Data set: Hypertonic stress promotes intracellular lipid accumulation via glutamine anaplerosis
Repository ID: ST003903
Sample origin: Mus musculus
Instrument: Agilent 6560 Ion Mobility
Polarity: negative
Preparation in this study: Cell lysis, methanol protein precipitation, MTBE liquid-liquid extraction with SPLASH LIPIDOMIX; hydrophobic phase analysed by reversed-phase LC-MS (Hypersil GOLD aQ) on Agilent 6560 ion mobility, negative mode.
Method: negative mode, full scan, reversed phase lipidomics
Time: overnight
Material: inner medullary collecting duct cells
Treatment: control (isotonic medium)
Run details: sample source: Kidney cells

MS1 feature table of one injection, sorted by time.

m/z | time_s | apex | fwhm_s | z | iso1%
896.6385 | 970 | 9.6e3 | 4 | - | -
635.6285 | 970 | 9.4e3 | 16 | - | -
185.0814 | 970 | 8.2e3 | 12 | - | -
866.6634 | 971 | 9.2e3 | 14 | - | -
862.8229 | 971 | 8.3e3 | 5 | - | -
337.0023 | 972 | 1.2e4 | 7 | - | -
329.1602 | 972 | 9.2e3 | 33 | - | -
265.0084 | 972 | 8.5e3 | 13 | - | -
931.8652 | 972 | 8.4e3 | 34 | - | -
848.8082 | 973 | 1.1e4 | 19 | - | -
266.9878 | 973 | 9.8e3 | 6 | - | -
214.9954 | 973 | 8.7e3 | 22 | - | -
863.6528 | 974 | 1.1e4 | 23 | - | -
215.0922 | 974 | 8.3e3 | 23 | - | -
945.8766 | 974 | 8.0e3 | 16 | - | -
591.6059 | 975 | 1.5e4 | 25 | - | -
222.9998 | 975 | 8.3e3 | 7 | - | -
649.6465 | 975 | 8.3e3 | 11 | - | -
155.0712 | 976 | 1.0e4 | 30 | - | -
218.9985 | 976 | 9.8e3 | 18 | - | -
887.8396 | 977 | 1.6e4 | 28 | 1 | 65
773.7722 | 977 | 1.3e4 | 21 | 1 | 58
1014.7859 | 978 | 1.3e4 | 12 | 1 | 69
680.6551 | 979 | 1.8e4 | 5 | - | -
251.0027 | 979 | 9.8e3 | 25 | - | -
1059.0645 | 980 | 8.6e3 | 11 | - | -
260.9950 | 980 | 8.4e3 | 6 | - | -
615.0269 | 981 | 1.2e4 | 9 | - | -
962.7568 | 981 | 1.1e4 | 4 | - | -
842.5929 | 981 | 7.9e3 | 6 | - | -
803.7803 | 982 | 1.7e4 | 13 | 1 | 61
254.9939 | 982 | 1.3e4 | 22 | - | -
457.0144 | 982 | 1.1e4 | 13 | - | -
816.5804 | 982 | 9.7e3 | 47 | - | -
303.0032 | 983 | 1.4e4 | 78 | - | -
805.5781 | 983 | 9.4e3 | 23 | - | -
232.9847 | 983 | 9.1e3 | 19 | - | -
369.0052 | 985 | 1.7e4 | 46 | - | -
244.9926 | 985 | 1.6e4 | 7 | - | -
233.0040 | 985 | 1.0e4 | 12 | - | -
1025.0673 | 985 | 8.9e3 | 21 | - | -
271.0049 | 986 | 9.0e3 | 20 | - | -
243.0046 | 987 | 9.6e3 | 8 | - | -
849.0522 | 988 | 1.4e4 | 449 | - | -
929.0572 | 988 | 1.1e4 | 449 | - | -
369.0331 | 988 | 1.1e4 | 8 | - | -
199.0000 | 988 | 8.6e3 | 15 | - | -
343.0045 | 989 | 1.3e4 | 86 | - | -
812.6521 | 989 | 1.2e4 | 6 | - | -
385.0104 | 990 | 1.6e4 | 448 | - | -
347.0065 | 990 | 1.3e4 | 79 | - | -
266.9990 | 990 | 1.1e4 | 9 | - | -
270.9981 | 990 | 1.1e4 | 16 | - | -
990.7860 | 990 | 9.9e3 | 21 | - | -
1125.0723 | 990 | 7.6e3 | 13 | - | -
144.9917 | 991 | 1.8e4 | 502 | - | -
244.9857 | 991 | 1.7e4 | 5 | - | -
337.0265 | 991 | 1.2e4 | 7 | - | -
234.9995 | 991 | 9.1e3 | 17 | - | -
875.8413 | 992 | 2.0e4 | 18 | 1 | 63
543.0264 | 992 | 1.5e4 | 115 | - | -
294.9972 | 992 | 1.3e4 | 29 | - | -
1006.7827 | 992 | 1.2e4 | 21 | - | -
220.9846 | 992 | 1.1e4 | 41 | - | -
1037.7867 | 992 | 8.9e3 | 6 | - | -
1183.0790 | 992 | 7.8e3 | 9 | - | -
1137.0697 | 992 | 7.8e3 | 15 | - | -
1165.0730 | 992 | 7.5e3 | 13 | - | -
273.0088 | 993 | 1.3e4 | 22 | - | -
292.9966 | 993 | 1.2e4 | 25 | - | -
1032.7972 | 993 | 1.0e4 | 4 | - | -
1175.0724 | 993 | 8.6e3 | 12 | - | -
964.7730 | 994 | 1.8e4 | 12 | 1 | 63
304.9973 | 994 | 1.5e4 | 34 | - | -
871.8464 | 994 | 1.2e4 | 9 | - | -
299.0002 | 995 | 1.5e4 | 78 | - | -
397.0123 | 995 | 1.5e4 | 79 | - | -
695.0350 | 995 | 1.4e4 | 401 | - | -
311.0024 | 995 | 1.2e4 | 43 | - | -
243.1598 | 995 | 9.6e3 | 13 | - | -
1179.0758 | 995 | 7.6e3 | 6 | - | -
987.0601 | 996 | 1.0e4 | 438 | - | -
1244.9187 | 997 | 1.4e4 | 152 | - | -
861.0520 | 997 | 1.2e4 | 373 | - | -
292.9978 | 997 | 1.2e4 | 44 | - | -
1065.8094 | 997 | 1.1e4 | 6 | - | -
271.0043 | 997 | 1.0e4 | 18 | - | -
1011.0643 | 997 | 1.0e4 | 434 | - | -
335.0055 | 997 | 1.4e4 | 118 | - | -
945.0575 | 997 | 1.1e4 | 441 | - | -
1013.7779 | 997 | 1.1e4 | 5 | - | -
644.9621 | 997 | 9.9e3 | 16 | - | -
966.7863 | 997 | 9.6e3 | 4 | - | -
873.8522 | 997 | 9.2e3 | 5 | - | -
529.0242 | 998 | 1.7e4 | 453 | - | -
703.0398 | 998 | 1.4e4 | 448 | - | -
1163.0701 | 998 | 8.4e3 | 27 | - | -
645.0288 | 999 | 1.4e4 | 91 | - | -
264.9913 | 999 | 1.4e4 | 21 | - | -
787.7875 | 999 | 9.9e3 | 8 | - | -
285.2064 | 999 | 8.6e3 | 37 | - | -
940.7689 | 1000 | 2.0e4 | 11 | 1 | 52
244.9860 | 1000 | 1.8e4 | 10 | - | -
317.0030 | 1000 | 1.5e4 | 197 | - | -
210.9998 | 1000 | 9.9e3 | 60 | - | -
1139.0723 | 1000 | 8.4e3 | 28 | - | -
1167.0761 | 1000 | 8.3e3 | 9 | - | -
681.0337 | 1001 | 1.3e4 | 174 | - | -
857.0514 | 1001 | 1.2e4 | 427 | - | -
212.9973 | 1001 | 1.1e4 | 56 | - | -
265.0088 | 1001 | 9.3e3 | 21 | - | -
166.9940 | 1001 | 7.9e3 | 9 | - | -
525.0237 | 1002 | 1.5e4 | 219 | - | -
619.6388 | 1002 | 1.3e4 | 29 | - | -
266.9985 | 1002 | 1.2e4 | 9 | - | -
1187.0791 | 1002 | 8.8e3 | 83 | - | -
242.9903 | 1003 | 1.5e4 | 90 | - | -
245.0023 | 1003 | 1.5e4 | 10 | - | -
305.0202 | 1003 | 1.2e4 | 46 | - | -
1125.0719 | 1003 | 8.4e3 | 31 | - | -
387.0142 | 1004 | 1.6e4 | 156 | - | -
353.0076 | 1004 | 1.6e4 | 185 | - | -
533.0236 | 1004 | 1.4e4 | 101 | - | -
1175.0751 | 1004 | 8.5e3 | 42 | - | -
1201.0795 | 1004 | 8.2e3 | 31 | - | -
929.8876 | 1005 | 1.0e4 | 13 | - | -
1189.0765 | 1005 | 8.6e3 | 53 | - | -
833.6102 | 1005 | 7.9e3 | 9 | - | -
230.9875 | 1006 | 1.9e4 | 79 | - | -
231.0037 | 1006 | 1.4e4 | 55 | - | -
689.0381 | 1006 | 1.4e4 | 452 | - | -
251.0021 | 1006 | 1.3e4 | 34 | - | -
803.8041 | 1006 | 1.1e4 | 19 | - | -
1033.0635 | 1006 | 1.0e4 | 419 | - | -
1179.0725 | 1006 | 8.5e3 | 19 | - | -
395.0090 | 1007 | 1.6e4 | 428 | - | -
753.0439 | 1007 | 1.4e4 | 449 | - | -
1094.9295 | 1007 | 1.3e4 | 205 | - | -
279.0014 | 1007 | 1.2e4 | 408 | - | -
867.0528 | 1007 | 1.2e4 | 505 | - | -
939.0584 | 1007 | 1.1e4 | 448 | - | -
369.0336 | 1007 | 1.1e4 | 20 | - | -
1183.0786 | 1007 | 8.0e3 | 16 | - | -
244.9913 | 1008 | 1.8e4 | 8 | - | -
289.0067 | 1008 | 1.6e4 | 124 | - | -
425.0124 | 1008 | 1.4e4 | 453 | - | -
285.2062 | 1008 | 9.6e3 | 8 | - | -
215.0925 | 1008 | 9.2e3 | 14 | - | -
1129.0737 | 1008 | 8.8e3 | 369 | - | -
789.0456 | 1009 | 1.4e4 | 451 | - | -
844.6200 | 1009 | 8.6e3 | 9 | - | -
264.9956 | 1010 | 1.4e4 | 9 | - | -
605.0299 | 1010 | 1.4e4 | 448 | - | -
327.0023 | 1010 | 1.3e4 | 126 | - | -
305.0057 | 1010 | 1.3e4 | 6 | - | -
837.0494 | 1010 | 1.3e4 | 453 | - | -
255.0023 | 1010 | 1.1e4 | 6 | - | -
1065.0674 | 1010 | 9.7e3 | 387 | - | -
583.0285 | 1011 | 1.5e4 | 150 | - | -
839.0496 | 1011 | 1.3e4 | 453 | - | -
1344.9099 | 1011 | 1.2e4 | 38 | - | -
723.0400 | 1012 | 1.5e4 | 453 | - | -
633.6520 | 1012 | 1.2e4 | 28 | - | -
845.8277 | 1012 | 9.4e3 | 7 | - | -
898.6888 | 1012 | 7.7e3 | 11 | - | -
369.0040 | 1013 | 1.9e4 | 17 | - | -
531.0146 | 1013 | 1.5e4 | 125 | - | -
687.0373 | 1013 | 1.4e4 | 447 | - | -
923.0569 | 1013 | 1.1e4 | 445 | - | -
311.0037 | 1013 | 1.1e4 | 12 | - | -
1083.0700 | 1013 | 9.4e3 | 386 | - | -
1147.0732 | 1013 | 9.1e3 | 385 | - | -
185.0275 | 1013 | 8.8e3 | 38 | - | -
1023.8071 | 1013 | 8.7e3 | 7 | - | -
499.0194 | 1014 | 1.7e4 | 448 | - | -
445.0136 | 1015 | 1.7e4 | 446 | - | -
449.0153 | 1015 | 1.6e4 | 180 | - | -
541.0247 | 1015 | 1.5e4 | 447 | - | -
535.0223 | 1015 | 1.4e4 | 448 | - | -
294.9977 | 1015 | 1.3e4 | 8 | - | -
303.0033 | 1015 | 1.3e4 | 52 | - | -
1294.9153 | 1015 | 1.2e4 | 139 | - | -
941.0588 | 1015 | 1.1e4 | 441 | - | -
955.0595 | 1015 | 1.1e4 | 437 | - | -
260.9982 | 1015 | 1.0e4 | 51 | - | -
644.9610 | 1015 | 1.0e4 | 31 | - | -
997.7929 | 1015 | 1.0e4 | 6 | - | -
1061.0656 | 1015 | 1.0e4 | 396 | - | -
1167.0725 | 1015 | 7.7e3 | 10 | - | -
297.0012 | 1016 | 1.4e4 | 119 | - | -
245.0016 | 1016 | 1.4e4 | 14 | - | -
263.0018 | 1016 | 1.2e4 | 20 | - | -
218.9878 | 1016 | 1.2e4 | 83 | - | -
232.9851 | 1016 | 1.0e4 | 43 | - | -
198.9998 | 1016 | 8.9e3 | 25 | - | -
830.5903 | 1016 | 7.7e3 | 12 | - | -
242.9896 | 1017 | 1.7e4 | 49 | - | -
447.0179 | 1017 | 1.6e4 | 447 | - | -
272.9969 | 1017 | 1.2e4 | 9 | - | -
265.0090 | 1017 | 1.2e4 | 23 | - | -
